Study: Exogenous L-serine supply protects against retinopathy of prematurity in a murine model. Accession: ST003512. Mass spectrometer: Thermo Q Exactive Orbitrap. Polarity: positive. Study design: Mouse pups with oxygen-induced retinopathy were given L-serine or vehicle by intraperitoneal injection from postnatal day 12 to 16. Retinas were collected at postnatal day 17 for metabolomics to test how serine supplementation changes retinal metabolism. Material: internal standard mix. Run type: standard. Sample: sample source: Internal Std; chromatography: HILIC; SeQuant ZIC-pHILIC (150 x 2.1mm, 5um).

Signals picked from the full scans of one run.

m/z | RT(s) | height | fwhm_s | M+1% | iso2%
122.0840 | 647 | 3.4e7 | 14 | 0 | -
75.0760 | 647 | 5.0e6 | 11 | - | -
121.0810 | 647 | 1.2e6 | 11 | - | -
116.0706 | 647 | 2.1e5 | 14 | 6 | -
121.0873 | 647 | 1.7e5 | 11 | - | -
74.0727 | 647 | 1.4e5 | 11 | - | -
166.0476 | 647 | 7.1e4 | 11 | - | -
122.1087 | 650 | 3.1e5 | 7 | - | -
122.1078 | 653 | 1.5e5 | 5 | - | -
172.0663 | 657 | 7.8e4 | 19 | - | -
124.0868 | 658 | 1.9e5 | 121 | 6 | -
103.9553 | 658 | 1.5e5 | 16 | - | -
205.0674 | 659 | 7.2e4 | 14 | - | -
103.9554 | 663 | 1.4e5 | 5 | - | -
128.9533 | 665 | 1.2e5 | 71 | - | -
154.0737 | 673 | 2.6e6 | 10 | - | -
136.0633 | 673 | 8.0e5 | 10 | - | -
89.0552 | 673 | 7.7e5 | 10 | - | -
148.0599 | 673 | 3.1e5 | 11 | 5 | 2
198.0373 | 673 | 1.1e5 | 10 | - | -
130.0496 | 673 | 9.5e4 | 10 | - | -
153.0704 | 673 | 8.6e4 | 10 | - | -
84.0448 | 673 | 8.1e4 | 13 | - | -
103.9553 | 676 | 1.4e5 | 14 | - | -
139.0549 | 679 | 3.9e5 | 22 | - | -
134.0445 | 679 | 1.0e5 | 11 | - | -
183.0185 | 679 | 8.4e4 | 24 | - | -
92.0467 | 679 | 7.7e4 | 11 | - | -
185.1642 | 684 | 1.2e5 | 31 | 11 | -
120.0655 | 691 | 7.1e4 | 13 | - | -
125.0758 | 693 | 2.4e6 | 13 | 0 | -
78.0676 | 693 | 6.5e5 | 13 | - | -
107.0655 | 693 | 4.9e5 | 15 | - | -
124.0726 | 694 | 7.3e4 | 13 | - | -
169.0393 | 695 | 1.1e5 | 14 | - | -
170.0918 | 695 | 8.2e4 | 62 | 7 | -
99.0920 | 702 | 6.4e4 | 25 | - | -
132.0653 | 704 | 1.8e5 | 11 | - | -
174.0867 | 707 | 9.4e4 | 97 | - | -
252.1431 | 707 | 7.7e4 | 128 | - | -
128.9533 | 708 | 1.1e5 | 32 | - | -
72.0813 | 709 | 1.8e5 | 207 | - | -
160.1803 | 715 | 1.2e5 | 124 | 8 | -
94.0623 | 720 | 2.0e6 | 11 | - | -
90.0553 | 722 | 6.7e4 | 15 | - | -
132.0764 | 725 | 1.3e6 | 11 | 4 | 1
158.1534 | 725 | 5.4e5 | 14 | 9 | -
169.0577 | 725 | 8.1e4 | 10 | - | -
147.0758 | 729 | 1.8e6 | 11 | 5 | -
130.0496 | 729 | 1.7e6 | 11 | 4 | -
84.0448 | 729 | 4.9e5 | 11 | 3 | -
365.1039 | 730 | 1.3e6 | 11 | 12 | 2
133.0604 | 730 | 7.0e4 | 11 | - | -
381.0780 | 732 | 2.1e5 | 13 | 11 | 6
360.1486 | 732 | 1.1e5 | 11 | 10 | -
142.9477 | 736 | 7.5e4 | 37 | - | -
124.0868 | 742 | 1.6e5 | 223 | - | -
189.1226 | 742 | 1.1e5 | 132 | 9 | -
103.9554 | 743 | 1.3e5 | 53 | - | -
254.9377 | 743 | 7.7e4 | 49 | - | -
200.9970 | 750 | 1.4e5 | 44 | - | -
256.9267 | 750 | 7.0e4 | 18 | - | -
148.0599 | 750 | 7.0e4 | 32 | - | -
164.0842 | 751 | 1.7e5 | 25 | - | -
165.0873 | 754 | 4.8e6 | 26 | 0 | -
156.0762 | 754 | 1.7e6 | 26 | 6 | -
118.0790 | 754 | 1.6e6 | 26 | - | -
110.0713 | 754 | 6.2e5 | 26 | 4 | 1
258.1090 | 754 | 1.0e5 | 11 | 8 | -
83.0608 | 754 | 6.7e4 | 60 | - | -
89.0682 | 755 | 1.2e5 | 25 | - | -
364.0636 | 755 | 6.9e4 | 15 | 14 | -
176.1023 | 759 | 7.2e4 | 14 | 6 | -
110.0570 | 761 | 1.7e6 | 12 | 0 | -
106.0500 | 761 | 1.4e5 | 12 | 4 | -
86.0645 | 761 | 1.0e5 | 11 | - | -
92.0467 | 762 | 1.6e5 | 12 | - | -
79.0435 | 763 | 4.6e5 | 10 | - | -
76.0398 | 763 | 1.0e5 | 11 | - | -
198.9426 | 763 | 8.3e4 | 52 | - | -
146.0919 | 768 | 4.1e5 | 11 | 4 | -
277.1019 | 768 | 2.5e5 | 10 | 9 | -
103.9553 | 768 | 1.3e5 | 12 | - | -
176.9609 | 772 | 4.4e5 | 22 | - | -
249.0444 | 772 | 7.2e4 | 12 | - | -
142.9383 | 777 | 8.8e4 | 19 | - | -
142.0260 | 786 | 7.9e5 | 17 | 1 | -
164.0078 | 786 | 1.9e5 | 21 | - | -
220.0029 | 786 | 1.5e5 | 18 | - | -
176.1023 | 788 | 1.7e5 | 10 | 4 | -
159.0759 | 788 | 1.7e5 | 10 | 5 | -
185.1135 | 789 | 2.0e5 | 11 | - | -
167.0900 | 789 | 1.7e5 | 10 | - | -
104.0707 | 792 | 5.7e5 | 15 | 4 | -
86.0604 | 792 | 1.6e5 | 12 | - | -
87.0444 | 793 | 1.4e5 | 10 | - | -
103.9554 | 803 | 1.2e5 | 21 | - | -
613.1577 | 818 | 4.0e5 | 10 | 20 | 7
307.0820 | 818 | 2.9e5 | 10 | 2 | -
635.1394 | 818 | 1.0e5 | 10 | 23 | -
262.0496 | 820 | 3.1e5 | 15 | 4 | 3
184.0727 | 821 | 3.4e6 | 22 | 5 | 1
227.1129 | 828 | 6.8e4 | 12 | 8 | -
142.9478 | 836 | 6.1e4 | 148 | - | -
399.1433 | 849 | 3.1e5 | 22 | 13 | 3
106.0864 | 911 | 1.1e5 | 33 | - | -
103.9554 | 924 | 1.1e5 | 63 | - | -
90.0917 | 935 | 1.7e5 | 21 | - | -
344.0575 | 938 | 9.7e5 | 7 | 10 | 2
322.0756 | 938 | 7.6e5 | 8 | 11 | 1
360.0313 | 938 | 2.1e5 | 7 | 12 | 6
366.0394 | 938 | 6.5e4 | 8 | 14 | -
367.1334 | 938 | 6.4e4 | 7 | 13 | -
304.0651 | 940 | 7.4e4 | 8 | 13 | -
103.9554 | 948 | 1.1e5 | 8 | - | -
247.1078 | 952 | 8.7e4 | 123 | - | -
72.0813 | 954 | 2.4e5 | 153 | - | -
124.0868 | 955 | 1.2e5 | 445 | - | -
160.1803 | 967 | 1.4e5 | 184 | - | -
128.9533 | 967 | 9.6e4 | 152 | - | -
229.0495 | 978 | 4.1e5 | 163 | 6 | -
263.0816 | 978 | 7.3e4 | 127 | 10 | -
120.0475 | 980 | 7.2e4 | 199 | - | -
281.0473 | 982 | 1.2e5 | 150 | - | -
239.0005 | 984 | 2.3e5 | 163 | 4 | -
130.0973 | 985 | 1.1e5 | 25 | 5 | -
225.1259 | 987 | 6.5e4 | 260 | 11 | -
72.0813 | 988 | 2.4e5 | 29 | - | -
103.9554 | 996 | 1.1e5 | 41 | - | -
257.9317 | 999 | 2.9e6 | 18 | 0 | 2
274.9582 | 999 | 9.8e4 | 18 | - | -
278.8611 | 999 | 8.3e4 | 26 | - | -
519.8123 | 999 | 6.6e4 | 18 | - | -
262.8872 | 1000 | 7.1e5 | 26 | - | -
514.8571 | 1000 | 1.1e5 | 16 | - | -
335.9089 | 1000 | 8.7e4 | 24 | - | -
497.8303 | 1000 | 6.3e4 | 13 | - | -
284.8691 | 1006 | 2.2e5 | 46 | - | -
197.9877 | 1006 | 2.0e5 | 430 | - | -
300.8430 | 1006 | 6.6e4 | 31 | - | -
223.0444 | 1007 | 9.6e4 | 412 | 7 | 7
103.9553 | 1034 | 1.1e5 | 11 | - | -
224.0940 | 1036 | 2.0e5 | 525 | - | -
104.1071 | 1103 | 6.5e5 | 30 | 5 | -
137.0706 | 1106 | 9.8e4 | 21 | 6 | -
103.9553 | 1123 | 1.1e5 | 66 | - | -
337.8978 | 1125 | 1.1e5 | 12 | - | -
103.9553 | 1128 | 1.0e5 | 8 | - | -
263.0367 | 1145 | 6.0e4 | 259 | - | -
120.0474 | 1152 | 8.6e4 | 295 | - | -
229.0494 | 1154 | 4.7e5 | 277 | - | -
281.0472 | 1156 | 1.4e5 | 255 | - | -
103.9553 | 1156 | 1.0e5 | 41 | - | -
239.0004 | 1176 | 2.9e5 | 254 | - | -
97.9916 | 1176 | 1.8e5 | 500 | - | -
203.1495 | 1178 | 2.6e5 | 24 | 7 | 4
86.0968 | 1197 | 2.1e6 | 65 | - | -
87.1001 | 1203 | 1.2e5 | 61 | - | -
103.9553 | 1212 | 9.5e4 | 28 | - | -
139.0175 | 1223 | 1.2e5 | 520 | - | -
116.0705 | 1229 | 4.2e5 | 25 | - | -
70.0656 | 1229 | 1.1e5 | 44 | - | -
115.0866 | 1229 | 9.8e4 | 23 | - | -
103.9554 | 1229 | 9.1e4 | 23 | - | -
133.0968 | 1232 | 4.3e5 | 22 | 4 | -
138.0577 | 1233 | 6.7e4 | 295 | - | -
103.9553 | 1248 | 9.3e4 | 10 | - | -
103.9553 | 1259 | 9.1e4 | 6 | - | -
128.9532 | 1288 | 1.1e6 | 57 | 1 | -
103.9553 | 1288 | 9.6e4 | 23 | - | -
234.9169 | 1289 | 1.2e5 | 51 | - | -
274.9091 | 1295 | 6.8e4 | 47 | - | -
176.8747 | 1309 | 2.9e5 | 10 | - | -
103.9553 | 1309 | 9.4e4 | 22 | - | -
160.9008 | 1310 | 9.1e5 | 61 | 1 | 12
282.8384 | 1310 | 1.0e5 | 12 | - | -
200.8930 | 1310 | 7.0e4 | 54 | - | -
322.8307 | 1310 | 6.9e4 | 14 | - | -
266.8645 | 1312 | 1.5e5 | 50 | - | -
372.8285 | 1316 | 7.8e4 | 37 | - | -
94.9298 | 1317 | 3.1e5 | 46 | - | -
103.9553 | 1317 | 9.1e4 | 6 | - | -
128.9532 | 1321 | 2.5e6 | 18 | 1 | -
144.9270 | 1321 | 1.9e6 | 33 | 1 | 7
78.9561 | 1321 | 4.6e5 | 24 | - | -
250.8907 | 1321 | 2.4e5 | 35 | - | -
184.9192 | 1321 | 1.3e5 | 35 | - | -
396.8471 | 1321 | 6.6e4 | 22 | - | -
234.9168 | 1323 | 2.0e5 | 21 | - | -
274.9090 | 1323 | 1.3e5 | 19 | - | -
168.9454 | 1323 | 1.1e5 | 19 | - | -
356.8545 | 1323 | 1.1e5 | 24 | - | -
340.8807 | 1323 | 6.8e4 | 18 | - | -
290.8830 | 1325 | 1.8e5 | 28 | - | -
306.8569 | 1328 | 1.2e5 | 43 | - | -
103.9553 | 1335 | 8.9e4 | 18 | - | -
103.9553 | 1343 | 8.5e4 | 14 | - | -
147.1122 | 1348 | 9.3e5 | 19 | 5 | -
130.0859 | 1348 | 6.0e5 | 18 | 5 | -
84.0811 | 1349 | 4.0e5 | 19 | 5 | -
